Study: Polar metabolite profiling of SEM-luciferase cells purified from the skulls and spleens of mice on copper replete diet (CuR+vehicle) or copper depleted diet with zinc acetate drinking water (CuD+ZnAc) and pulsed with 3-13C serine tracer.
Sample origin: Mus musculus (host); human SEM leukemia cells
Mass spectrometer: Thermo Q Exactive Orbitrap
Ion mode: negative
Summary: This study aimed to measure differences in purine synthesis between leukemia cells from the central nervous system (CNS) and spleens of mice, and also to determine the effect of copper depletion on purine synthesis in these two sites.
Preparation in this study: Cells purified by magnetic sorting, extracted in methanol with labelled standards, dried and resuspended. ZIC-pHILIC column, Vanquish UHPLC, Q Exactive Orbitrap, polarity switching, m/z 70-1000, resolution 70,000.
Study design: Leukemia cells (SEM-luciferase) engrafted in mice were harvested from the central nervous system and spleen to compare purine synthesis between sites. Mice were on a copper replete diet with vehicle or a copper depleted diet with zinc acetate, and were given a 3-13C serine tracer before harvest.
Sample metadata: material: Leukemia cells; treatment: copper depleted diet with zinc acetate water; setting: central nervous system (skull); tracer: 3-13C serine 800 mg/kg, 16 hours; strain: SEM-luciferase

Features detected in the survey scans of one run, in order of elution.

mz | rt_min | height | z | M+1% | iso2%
259.023 | 10.73 | 1.2e6 | - | - | -
461.059 | 10.73 | 7.3e5 | - | - | -
153.991 | 10.73 | 6.1e5 | - | - | -
207.052 | 10.73 | 1.9e5 | - | - | -
104.036 | 10.73 | 1.8e5 | - | - | -
203.104 | 10.75 | 8.3e5 | - | - | -
602.989 | 10.75 | 6.7e5 | - | - | -
353.053 | 10.75 | 4.8e5 | - | - | -
176.040 | 10.75 | 3.5e5 | - | - | -
868.300 | 10.75 | 2.7e5 | - | - | -
291.037 | 10.75 | 1.7e5 | - | - | -
123.995 | 10.75 | 1.3e5 | - | - | -
261.967 | 10.77 | 8.9e5 | - | - | -
198.000 | 10.77 | 3.9e5 | - | - | -
281.052 | 10.77 | 2.8e5 | - | - | -
237.125 | 10.77 | 2.4e5 | - | - | -
135.037 | 10.77 | 2.1e5 | - | - | -
124.004 | 10.77 | 1.4e5 | - | - | -
343.025 | 10.79 | 3.9e5 | - | - | -
299.042 | 10.79 | 3.6e5 | - | - | -
101.036 | 10.79 | 2.2e5 | - | - | -
395.084 | 10.79 | 2.2e5 | - | - | -
277.145 | 10.79 | 1.5e5 | - | - | -
112.004 | 10.79 | 1.4e5 | - | - | -
263.042 | 10.81 | 3.0e5 | - | - | -
461.905 | 10.81 | 2.4e5 | - | - | -
539.071 | 10.81 | 2.1e5 | - | - | -
465.090 | 10.81 | 2.1e5 | - | - | -
127.040 | 10.81 | 1.5e5 | - | - | -
157.087 | 10.81 | 1.4e5 | - | - | -
373.102 | 10.83 | 3.0e6 | - | - | -
451.075 | 10.83 | 5.4e5 | - | - | -
186.047 | 10.83 | 2.7e5 | - | - | -
492.944 | 10.83 | 2.2e5 | - | - | -
130.999 | 10.83 | 2.0e5 | - | - | -
221.031 | 10.83 | 1.9e5 | - | - | -
152.996 | 10.83 | 1.4e5 | - | - | -
367.053 | 10.85 | 1.7e6 | 1 | 19 | -
206.031 | 10.85 | 3.6e5 | - | - | -
98.974 | 10.85 | 1.4e5 | - | - | -
357.048 | 10.86 | 4.4e5 | - | - | -
570.999 | 10.86 | 1.5e5 | - | - | -
221.155 | 10.86 | 1.3e5 | - | - | -
341.074 | 10.88 | 2.4e6 | 1 | 14 | -
245.031 | 10.88 | 1.8e6 | 1 | 10 | -
286.920 | 10.88 | 1.5e6 | - | - | -
334.011 | 10.88 | 7.5e5 | - | - | -
241.060 | 10.88 | 4.8e5 | - | - | -
374.105 | 10.88 | 4.5e5 | - | - | -
309.507 | 10.88 | 4.5e5 | 2 | 29 | -
291.017 | 10.88 | 2.3e5 | - | - | -
377.038 | 10.88 | 2.0e5 | - | - | -
313.166 | 10.88 | 1.8e5 | - | - | -
154.981 | 10.88 | 1.4e5 | - | - | -
447.064 | 10.88 | 1.3e5 | - | - | -
108.046 | 10.88 | 1.3e5 | - | - | -
586.994 | 10.88 | 1.2e5 | - | - | -
335.008 | 10.90 | 2.9e6 | 1 | 10 | -
425.082 | 10.90 | 2.3e6 | 1 | 16 | -
117.020 | 10.90 | 1.7e6 | - | - | -
303.018 | 10.90 | 1.3e6 | - | - | -
275.089 | 10.90 | 8.1e5 | - | - | -
319.013 | 10.90 | 7.9e5 | - | - | -
295.032 | 10.90 | 6.0e5 | - | - | -
429.089 | 10.90 | 5.6e5 | - | - | -
379.090 | 10.90 | 5.5e5 | - | - | -
337.023 | 10.90 | 4.2e5 | - | - | -
349.056 | 10.90 | 4.2e5 | - | - | -
459.907 | 10.90 | 3.8e5 | - | - | -
175.017 | 10.90 | 3.6e5 | - | - | -
135.026 | 10.90 | 3.3e5 | - | - | -
302.021 | 10.90 | 3.2e5 | - | - | -
263.022 | 10.90 | 2.5e5 | - | - | -
318.096 | 10.90 | 2.3e5 | - | - | -
233.031 | 10.90 | 2.2e5 | - | - | -
136.054 | 10.90 | 1.8e5 | - | - | -
236.106 | 10.90 | 1.6e5 | - | - | -
742.073 | 10.92 | 7.6e5 | 1 | 40 | -
187.062 | 10.92 | 2.1e5 | - | - | -
149.010 | 10.94 | 8.5e5 | - | - | -
246.991 | 10.94 | 3.3e5 | - | - | -
101.061 | 10.94 | 2.3e5 | - | - | -
578.961 | 10.94 | 2.2e5 | - | - | -
331.073 | 10.94 | 2.1e5 | - | - | -
298.157 | 10.94 | 2.0e5 | - | - | -
197.969 | 10.94 | 1.8e5 | - | - | -
160.026 | 10.94 | 1.3e5 | - | - | -
142.015 | 10.94 | 1.2e5 | - | - | -
323.063 | 10.96 | 5.2e5 | - | - | -
213.041 | 10.96 | 3.9e5 | - | - | -
408.061 | 10.96 | 3.7e5 | - | - | -
427.077 | 10.96 | 2.3e5 | - | - | -
318.016 | 10.96 | 1.7e5 | - | - | -
207.030 | 10.96 | 1.7e5 | - | - | -
171.067 | 10.96 | 1.7e5 | - | - | -
208.986 | 10.96 | 1.6e5 | - | - | -
137.037 | 10.96 | 1.1e5 | - | - | -
127.004 | 10.98 | 3.1e6 | - | - | -
303.084 | 10.98 | 1.4e6 | - | - | -
275.042 | 10.98 | 9.3e5 | - | - | -
153.991 | 10.98 | 7.0e5 | - | - | -
285.074 | 10.98 | 2.9e5 | - | - | -
580.960 | 10.98 | 2.7e5 | - | - | -
259.971 | 10.98 | 2.1e5 | - | - | -
200.502 | 10.98 | 2.0e5 | - | - | -
158.010 | 10.98 | 1.8e5 | - | - | -
109.030 | 10.98 | 1.3e5 | - | - | -
426.043 | 10.98 | 1.2e5 | - | - | -
375.039 | 11.00 | 2.6e5 | - | - | -
319.032 | 11.00 | 2.2e5 | - | - | -
485.097 | 11.00 | 1.5e5 | - | - | -
87.020 | 11.00 | 1.5e5 | - | - | -
170.046 | 11.00 | 1.2e5 | - | - | -
313.021 | 11.02 | 3.8e5 | - | - | -
206.968 | 11.02 | 3.5e5 | - | - | -
189.504 | 11.02 | 3.1e5 | - | - | -
231.052 | 11.02 | 3.0e5 | - | - | -
275.014 | 11.02 | 2.7e5 | - | - | -
323.049 | 11.02 | 1.8e5 | - | - | -
170.995 | 11.02 | 1.7e5 | - | - | -
288.132 | 11.02 | 1.7e5 | - | - | -
163.077 | 11.02 | 1.6e5 | - | - | -
260.126 | 11.02 | 1.5e5 | - | - | -
269.132 | 11.02 | 1.4e5 | - | - | -
235.046 | 11.04 | 5.1e5 | - | - | -
523.076 | 11.04 | 4.0e5 | - | - | -
175.019 | 11.04 | 2.6e5 | - | - | -
183.030 | 11.04 | 2.5e5 | - | - | -
241.036 | 11.04 | 2.4e5 | - | - | -
377.014 | 11.04 | 2.3e5 | - | - | -
210.983 | 11.04 | 1.8e5 | - | - | -
260.993 | 11.04 | 1.6e5 | - | - | -
355.032 | 11.04 | 1.3e5 | - | - | -
558.114 | 11.04 | 1.2e5 | - | - | -
157.051 | 11.04 | 1.2e5 | - | - | -
285.026 | 11.06 | 8.0e5 | 1 | 22 | -
265.057 | 11.06 | 6.7e5 | - | - | -
168.981 | 11.06 | 6.7e5 | - | - | -
477.071 | 11.06 | 5.8e5 | - | - | -
343.033 | 11.06 | 5.4e5 | - | - | -
201.005 | 11.06 | 2.6e5 | - | - | -
232.011 | 11.06 | 2.5e5 | - | - | -
189.041 | 11.06 | 2.4e5 | - | - | -
513.092 | 11.06 | 2.3e5 | - | - | -
100.004 | 11.06 | 2.1e5 | - | - | -
249.062 | 11.06 | 2.0e5 | - | - | -
570.999 | 11.06 | 2.0e5 | - | - | -
180.031 | 11.06 | 1.9e5 | - | - | -
246.043 | 11.06 | 1.7e5 | - | - | -
203.020 | 11.06 | 1.6e5 | - | - | -
341.110 | 11.06 | 1.5e5 | - | - | -
211.026 | 11.06 | 1.5e5 | - | - | -
423.079 | 11.06 | 1.4e5 | - | - | -
186.991 | 11.06 | 1.4e5 | - | - | -
261.073 | 11.06 | 1.4e5 | - | - | -
395.025 | 11.06 | 1.2e5 | - | - | -
322.046 | 11.08 | 1.4e6 | - | - | -
197.978 | 11.08 | 1.4e6 | - | - | -
380.017 | 11.08 | 1.3e6 | - | - | -
423.995 | 11.08 | 8.3e5 | - | - | -
426.071 | 11.08 | 7.6e5 | - | - | -
365.038 | 11.08 | 7.2e5 | - | - | -
385.064 | 11.08 | 2.5e5 | - | - | -
521.971 | 11.08 | 2.0e5 | - | - | -
130.999 | 11.08 | 1.8e5 | - | - | -
197.913 | 11.10 | 4.2e5 | - | - | -
541.087 | 11.10 | 3.3e5 | - | - | -
505.066 | 11.10 | 2.8e5 | - | - | -
183.013 | 11.10 | 2.7e5 | - | - | -
159.067 | 11.10 | 2.2e5 | - | - | -
377.074 | 11.10 | 1.4e5 | - | - | -
123.995 | 11.10 | 1.3e5 | - | - | -
139.023 | 11.10 | 1.2e5 | - | - | -
91.040 | 11.12 | 1.9e5 | - | - | -
108.046 | 11.12 | 1.3e5 | - | - | -
100.986 | 11.13 | 8.4e5 | - | - | -
193.036 | 11.13 | 5.1e5 | - | - | -
266.090 | 11.13 | 1.9e5 | - | - | -
304.080 | 11.13 | 1.8e5 | - | - | -
195.031 | 11.13 | 1.7e5 | - | - | -
154.008 | 11.13 | 1.5e5 | - | - | -
200.994 | 11.13 | 1.3e5 | - | - | -
213.078 | 11.13 | 1.2e5 | - | - | -
259.023 | 11.15 | 6.7e5 | - | - | -
314.007 | 11.15 | 3.1e5 | - | - | -
337.043 | 11.15 | 2.3e5 | - | - | -
331.073 | 11.15 | 1.8e5 | - | - | -
305.053 | 11.17 | 7.3e5 | - | - | -
257.031 | 11.17 | 3.1e5 | - | - | -
270.993 | 11.17 | 2.8e5 | - | - | -
171.103 | 11.17 | 1.9e5 | - | - | -
247.058 | 11.17 | 1.8e5 | - | - | -
124.017 | 11.17 | 1.8e5 | - | - | -
389.986 | 11.17 | 1.7e5 | - | - | -
200.003 | 11.17 | 1.7e5 | - | - | -
185.046 | 11.17 | 1.4e5 | - | - | -
279.037 | 11.19 | 9.4e5 | - | - | -
289.069 | 11.19 | 4.1e5 | - | - | -
441.071 | 11.19 | 2.8e5 | - | - | -
164.036 | 11.19 | 1.8e5 | - | - | -
391.090 | 11.19 | 1.6e5 | - | - | -
225.041 | 11.19 | 1.5e5 | - | - | -
288.918 | 11.21 | 8.0e5 | - | - | -
205.036 | 11.21 | 7.6e5 | - | - | -
171.067 | 11.21 | 1.7e5 | - | - | -
485.061 | 11.21 | 1.7e5 | - | - | -
313.005 | 11.23 | 3.1e6 | - | - | -
393.050 | 11.23 | 8.1e5 | - | - | -
390.983 | 11.23 | 6.4e5 | - | - | -
268.040 | 11.23 | 5.2e5 | - | - | -
138.002 | 11.23 | 2.1e5 | - | - | -
93.035 | 11.23 | 1.9e5 | - | - | -
112.004 | 11.23 | 1.9e5 | - | - | -
140.981 | 11.23 | 1.8e5 | - | - | -
271.058 | 11.23 | 1.7e5 | - | - | -
177.020 | 11.23 | 1.3e5 | - | - | -
96.004 | 11.23 | 1.1e5 | - | - | -
409.100 | 11.25 | 1.1e6 | 1 | 26 | -
312.009 | 11.25 | 9.1e5 | - | - | -
426.059 | 11.25 | 2.8e5 | - | - | -
643.120 | 11.25 | 2.4e5 | - | - | -
464.147 | 11.25 | 2.1e5 | - | - | -
240.052 | 11.25 | 1.4e5 | - | - | -
427.056 | 11.27 | 1.3e6 | - | - | -
381.049 | 11.27 | 5.3e5 | - | - | -
235.027 | 11.27 | 2.0e5 | - | - | -
265.149 | 11.27 | 1.7e5 | - | - | -
219.015 | 11.27 | 1.4e5 | - | - | -
100.988 | 11.29 | 5.2e5 | - | - | -
304.997 | 11.29 | 4.9e5 | - | - | -
766.071 | 11.29 | 2.5e5 | - | - | -
187.025 | 11.29 | 2.2e5 | - | - | -
167.005 | 11.29 | 1.7e5 | - | - | -
269.016 | 11.29 | 1.6e5 | - | - | -
214.997 | 11.29 | 1.5e5 | - | - | -
744.089 | 11.31 | 3.5e6 | 1 | 39 | 15
236.024 | 11.31 | 1.1e6 | - | - | -
391.053 | 11.31 | 7.2e5 | 1 | 40 | -
465.984 | 11.31 | 7.0e5 | - | - | -
365.019 | 11.31 | 5.3e5 | - | - | -
929.306 | 11.31 | 4.4e5 | 1 | 55 | -
263.022 | 11.31 | 3.5e5 | - | - | -
283.068 | 11.31 | 2.5e5 | - | - | -
224.057 | 11.31 | 1.8e5 | - | - | -
304.001 | 11.31 | 1.7e5 | - | - | -
433.064 | 11.31 | 1.5e5 | - | - | -
110.036 | 11.31 | 1.4e5 | - | - | -
82.678 | 11.31 | 1.1e5 | - | - | -
306.016 | 11.33 | 1.5e6 | - | - | -
88.991 | 11.33 | 9.1e5 | - | - | -
186.965 | 11.33 | 9.0e5 | - | - | -
153.991 | 11.33 | 7.0e5 | - | - | -
245.012 | 11.33 | 5.7e5 | - | - | -
204.980 | 11.33 | 4.2e5 | - | - | -
221.939 | 11.33 | 4.0e5 | - | - | -
321.009 | 11.33 | 3.5e5 | - | - | -
233.012 | 11.33 | 3.3e5 | - | - | -
144.997 | 11.33 | 2.1e5 | - | - | -
428.059 | 11.33 | 2.0e5 | - | - | -
337.332 | 11.33 | 1.8e5 | - | - | -
510.958 | 11.33 | 1.8e5 | - | - | -
148.967 | 11.33 | 1.7e5 | - | - | -
174.013 | 11.33 | 1.7e5 | - | - | -
95.014 | 11.33 | 1.5e5 | - | - | -
287.924 | 11.33 | 1.5e5 | - | - | -
349.043 | 11.33 | 1.5e5 | - | - | -
149.955 | 11.33 | 1.3e5 | - | - | -
375.058 | 11.33 | 1.3e5 | - | - | -
289.002 | 11.35 | 1.1e6 | - | - | -
298.918 | 11.35 | 7.7e5 | - | - | -
270.940 | 11.35 | 6.6e5 | - | - | -
132.995 | 11.35 | 6.0e5 | - | - | -
272.010 | 11.35 | 4.7e5 | - | - | -
254.982 | 11.35 | 3.9e5 | - | - | -
291.017 | 11.35 | 2.5e5 | - | - | -
259.056 | 11.35 | 1.9e5 | - | - | -
171.988 | 11.35 | 1.4e5 | - | - | -
251.990 | 11.35 | 1.3e5 | - | - | -
329.053 | 11.35 | 1.2e5 | - | - | -
210.973 | 11.37 | 2.5e6 | - | - | -
148.955 | 11.37 | 2.4e6 | - | - | -
273.007 | 11.37 | 1.6e6 | - | - | -
110.970 | 11.37 | 1.4e6 | - | - | -
200.966 | 11.37 | 1.1e6 | - | - | -
209.977 | 11.37 | 6.1e5 | - | - | -
288.005 | 11.37 | 3.0e5 | - | - | -
214.000 | 11.37 | 2.5e5 | - | - | -
156.013 | 11.37 | 1.9e5 | - | - | -
82.030 | 11.37 | 1.8e5 | - | - | -
150.963 | 11.37 | 1.6e5 | - | - | -
312.944 | 11.37 | 1.6e5 | - | - | -
82.996 | 11.37 | 1.6e5 | - | - | -
215.978 | 11.37 | 1.5e5 | - | - | -
171.140 | 11.37 | 1.3e5 | - | - | -
265.021 | 11.39 | 1.8e6 | 1 | 12 | -
293.535 | 11.39 | 1.1e6 | - | - | -
202.942 | 11.39 | 3.3e5 | - | - | -
263.005 | 11.39 | 2.7e5 | - | - | -
261.007 | 11.39 | 2.6e5 | - | - | -
125.036 | 11.39 | 2.1e5 | - | - | -
198.955 | 11.39 | 1.9e5 | - | - | -
352.974 | 11.39 | 1.6e5 | - | - | -
309.965 | 11.39 | 1.5e5 | - | - | -
94.030 | 11.39 | 1.5e5 | - | - | -
505.085 | 11.39 | 1.4e5 | - | - | -
298.158 | 11.39 | 1.3e5 | - | - | -
88.991 | 11.41 | 9.2e5 | - | - | -
88.985 | 11.41 | 5.8e5 | - | - | -
322.972 | 11.41 | 2.6e5 | - | - | -
364.054 | 11.41 | 2.1e5 | - | - | -
154.948 | 11.41 | 1.8e5 | - | - | -
235.010 | 11.41 | 1.8e5 | - | - | -
289.950 | 11.41 | 1.7e5 | - | - | -
131.999 | 11.41 | 1.5e5 | - | - | -
91.030 | 11.41 | 1.5e5 | - | - | -
288.951 | 11.42 | 1.4e6 | - | - | -
281.016 | 11.42 | 6.4e5 | - | - | -
155.035 | 11.42 | 3.6e5 | - | - | -
208.938 | 11.42 | 2.3e5 | - | - | -
89.011 | 11.42 | 1.9e5 | - | - | -
213.079 | 11.42 | 1.4e5 | - | - | -
588.078 | 11.44 | 2.9e6 | 1 | 23 | 7
78.959 | 11.44 | 1.6e6 | - | - | -
201.041 | 11.44 | 1.4e6 | - | - | -
303.037 | 11.44 | 9.3e5 | - | - | -
215.057 | 11.44 | 8.7e5 | - | - | -
453.090 | 11.44 | 5.4e5 | - | - | -
287.954 | 11.44 | 4.6e5 | - | - | -
175.018 | 11.44 | 3.3e5 | - | - | -
318.096 | 11.44 | 2.8e5 | - | - | -
826.413 | 11.44 | 2.5e5 | - | - | -
269.943 | 11.44 | 2.3e5 | - | - | -
222.944 | 11.44 | 2.1e5 | - | - | -
256.971 | 11.44 | 2.1e5 | - | - | -
366.929 | 11.44 | 1.8e5 | - | - | -
313.166 | 11.44 | 1.7e5 | - | - | -
171.067 | 11.44 | 1.5e5 | - | - | -
263.042 | 11.44 | 1.4e5 | - | - | -
212.057 | 11.44 | 1.3e5 | - | - | -
203.020 | 11.46 | 5.1e5 | - | - | -
275.089 | 11.46 | 3.4e5 | - | - | -
423.080 | 11.46 | 2.9e5 | - | - | -
198.064 | 11.46 | 2.9e5 | - | - | -
128.011 | 11.46 | 1.7e5 | - | - | -
323.063 | 11.46 | 1.6e5 | - | - | -
510.958 | 11.46 | 1.6e5 | - | - | -
233.031 | 11.46 | 1.5e5 | - | - | -
195.030 | 11.46 | 1.3e5 | - | - | -
194.047 | 11.46 | 1.3e5 | - | - | -
297.244 | 11.46 | 1.2e5 | - | - | -
138.971 | 11.48 | 3.4e5 | - | - | -
166.976 | 11.50 | 3.5e6 | - | - | -
614.152 | 11.50 | 1.4e6 | 1 | 28 | -
197.997 | 11.50 | 1.2e6 | - | - | -
633.131 | 11.50 | 1.2e6 | 1 | 25 | -
503.057 | 11.50 | 7.9e5 | - | - | -
304.062 | 11.50 | 6.3e5 | - | - | -
335.063 | 11.50 | 4.0e5 | - | - | -
991.696 | 11.50 | 2.6e5 | - | - | -
134.018 | 11.50 | 2.0e5 | - | - | -
279.000 | 11.50 | 1.9e5 | - | - | -
425.096 | 11.50 | 1.5e5 | - | - | -
709.117 | 11.52 | 1.3e6 | 1 | 26 | -
201.136 | 11.52 | 8.4e5 | - | - | -
98.967 | 11.52 | 7.1e5 | - | - | -
205.000 | 11.52 | 6.3e5 | - | - | -
306.571 | 11.52 | 5.9e5 | - | - | -
667.068 | 11.52 | 2.7e5 | - | - | -
231.052 | 11.52 | 2.5e5 | - | - | -
246.063 | 11.52 | 2.5e5 | - | - | -
617.156 | 11.52 | 2.1e5 | - | - | -
731.100 | 11.52 | 2.1e5 | - | - | -
143.035 | 11.52 | 2.0e5 | - | - | -
320.064 | 11.52 | 2.0e5 | - | - | -
399.060 | 11.52 | 1.9e5 | - | - | -
273.026 | 11.52 | 1.6e5 | - | - | -
207.052 | 11.52 | 1.5e5 | - | - | -
425.040 | 11.52 | 1.5e5 | - | - | -
127.041 | 11.52 | 1.5e5 | - | - | -
433.064 | 11.52 | 1.5e5 | - | - | -
435.080 | 11.52 | 1.4e5 | - | - | -
248.079 | 11.52 | 1.3e5 | - | - | -
306.067 | 11.54 | 7.7e5 | - | - | -
359.004 | 11.54 | 2.8e5 | - | - | -
203.057 | 11.54 | 2.0e5 | - | - | -
377.014 | 11.54 | 1.8e5 | - | - | -
249.063 | 11.54 | 1.4e5 | - | - | -
185.046 | 11.54 | 1.3e5 | - | - | -
562.950 | 11.56 | 8.9e5 | 1 | 27 | -
142.015 | 11.56 | 8.0e5 | - | - | -
216.910 | 11.56 | 4.9e5 | - | - | -
231.015 | 11.56 | 2.4e5 | - | - | -
521.061 | 11.56 | 2.3e5 | - | - | -
173.082 | 11.56 | 2.1e5 | - | - | -
304.040 | 11.56 | 1.8e5 | - | - | -
541.087 | 11.56 | 1.7e5 | - | - | -
98.991 | 11.56 | 1.5e5 | - | - | -
229.036 | 11.56 | 1.5e5 | - | - | -
237.078 | 11.56 | 1.3e5 | - | - | -
168.031 | 11.56 | 1.3e5 | - | - | -
